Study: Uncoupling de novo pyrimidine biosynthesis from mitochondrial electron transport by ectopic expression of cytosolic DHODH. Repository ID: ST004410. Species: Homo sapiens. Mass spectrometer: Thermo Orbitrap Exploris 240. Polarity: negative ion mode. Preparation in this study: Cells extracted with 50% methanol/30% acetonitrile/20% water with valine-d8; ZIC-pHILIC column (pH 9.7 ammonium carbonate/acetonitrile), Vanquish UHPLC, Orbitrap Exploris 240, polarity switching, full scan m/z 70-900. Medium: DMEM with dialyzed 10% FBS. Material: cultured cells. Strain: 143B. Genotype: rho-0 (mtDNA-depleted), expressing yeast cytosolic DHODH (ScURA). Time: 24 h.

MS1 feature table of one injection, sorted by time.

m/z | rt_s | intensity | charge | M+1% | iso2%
562.906 | 554 | 4.2e5 | - | - | -
681.952 | 554 | 3.4e5 | - | - | -
134.047 | 554 | 2.5e5 | - | - | -
162.982 | 554 | 2.0e5 | - | - | -
61.011 | 554 | 1.6e5 | - | - | -
263.475 | 555 | 1.2e6 | - | - | -
527.970 | 555 | 9.7e5 | - | - | -
565.961 | 555 | 2.5e5 | - | - | -
647.930 | 555 | 2.2e5 | - | - | -
392.981 | 556 | 2.4e5 | - | - | -
573.950 | 556 | 2.0e5 | - | - | -
68.996 | 556 | 1.9e5 | - | - | -
500.971 | 556 | 1.9e5 | - | - | -
126.498 | 556 | 1.8e5 | - | - | -
516.973 | 557 | 6.8e5 | - | - | -
561.908 | 557 | 5.6e5 | - | - | -
563.904 | 557 | 3.3e5 | - | - | -
280.450 | 557 | 1.8e5 | - | - | -
625.934 | 558 | 4.5e5 | - | - | -
543.935 | 558 | 3.7e5 | - | - | -
280.949 | 558 | 1.6e5 | - | - | -
82.030 | 559 | 1.6e5 | - | - | -
132.030 | 560 | 5.5e5 | - | - | -
273.013 | 560 | 2.3e5 | - | - | -
426.013 | 560 | 2.3e5 | - | - | -
96.960 | 561 | 7.5e5 | - | - | -
362.050 | 561 | 3.8e5 | - | - | -
745.907 | 561 | 1.3e5 | - | - | -
742.068 | 562 | 2.5e5 | - | - | -
166.994 | 562 | 1.8e5 | - | - | -
319.044 | 563 | 5.3e5 | - | - | -
308.978 | 563 | 3.5e5 | - | - | -
165.041 | 563 | 1.6e5 | - | - | -
116.929 | 564 | 6.3e5 | - | - | -
417.020 | 564 | 2.2e5 | - | - | -
178.884 | 564 | 2.1e5 | - | - | -
349.053 | 565 | 2.4e5 | - | - | -
356.999 | 565 | 2.3e5 | - | - | -
412.882 | 566 | 3.6e5 | - | - | -
184.961 | 566 | 3.0e5 | - | - | -
118.952 | 566 | 2.9e5 | - | - | -
275.089 | 567 | 6.2e5 | - | - | -
143.071 | 567 | 2.4e5 | - | - | -
259.022 | 568 | 3.9e5 | - | - | -
401.050 | 568 | 3.9e5 | - | - | -
336.887 | 568 | 2.3e5 | - | - | -
308.058 | 568 | 2.1e5 | - | - | -
199.134 | 568 | 1.8e5 | - | - | -
103.999 | 568 | 1.7e5 | - | - | -
89.043 | 569 | 2.1e5 | - | - | -
85.030 | 569 | 1.8e5 | - | - | -
285.073 | 570 | 6.8e5 | - | - | -
314.905 | 570 | 6.4e5 | - | - | -
226.864 | 570 | 4.6e5 | - | - | -
269.249 | 570 | 2.2e5 | - | - | -
115.076 | 570 | 1.5e5 | - | - | -
489.076 | 572 | 8.3e5 | 1 | 17 | -
392.892 | 572 | 1.9e5 | - | - | -
73.030 | 573 | 5.6e5 | - | - | -
168.981 | 574 | 7.9e5 | - | - | -
294.916 | 574 | 3.0e5 | - | - | -
370.978 | 575 | 8.2e5 | - | - | -
284.911 | 575 | 4.1e5 | - | - | -
282.963 | 575 | 3.5e5 | - | - | -
174.947 | 575 | 3.5e5 | - | - | -
238.910 | 576 | 2.6e5 | - | - | -
88.040 | 576 | 2.2e5 | - | - | -
434.864 | 576 | 1.9e5 | - | - | -
136.962 | 576 | 1.8e5 | - | - | -
334.880 | 576 | 1.8e5 | - | - | -
138.971 | 576 | 1.5e5 | - | - | -
271.228 | 577 | 2.0e5 | - | - | -
289.068 | 578 | 3.3e5 | - | - | -
338.066 | 578 | 2.6e5 | - | - | -
236.023 | 578 | 2.4e5 | - | - | -
402.010 | 578 | 2.4e5 | - | - | -
156.946 | 578 | 1.7e5 | - | - | -
282.953 | 578 | 3.5e5 | - | - | -
128.997 | 578 | 2.6e5 | - | - | -
241.217 | 579 | 2.4e5 | - | - | -
115.076 | 579 | 1.6e5 | - | - | -
216.918 | 579 | 1.5e5 | - | - | -
198.918 | 580 | 3.1e5 | - | - | -
100.986 | 580 | 2.7e5 | - | - | -
744.084 | 580 | 2.5e5 | - | - | -
611.145 | 580 | 2.5e5 | - | - | -
80.965 | 581 | 5.4e5 | - | - | -
259.022 | 581 | 3.2e5 | - | - | -
102.056 | 581 | 1.9e5 | - | - | -
158.944 | 584 | 2.4e5 | - | - | -
336.887 | 584 | 2.0e5 | - | - | -
185.155 | 584 | 1.3e5 | - | - | -
128.035 | 586 | 1.8e5 | - | - | -
60.986 | 587 | 7.6e5 | - | - | -
89.043 | 587 | 2.2e5 | - | - | -
103.999 | 587 | 2.0e5 | - | - | -
588.075 | 588 | 5.1e5 | - | - | -
237.124 | 588 | 4.9e5 | - | - | -
261.073 | 589 | 6.5e5 | - | - | -
88.988 | 590 | 4.1e5 | - | - | -
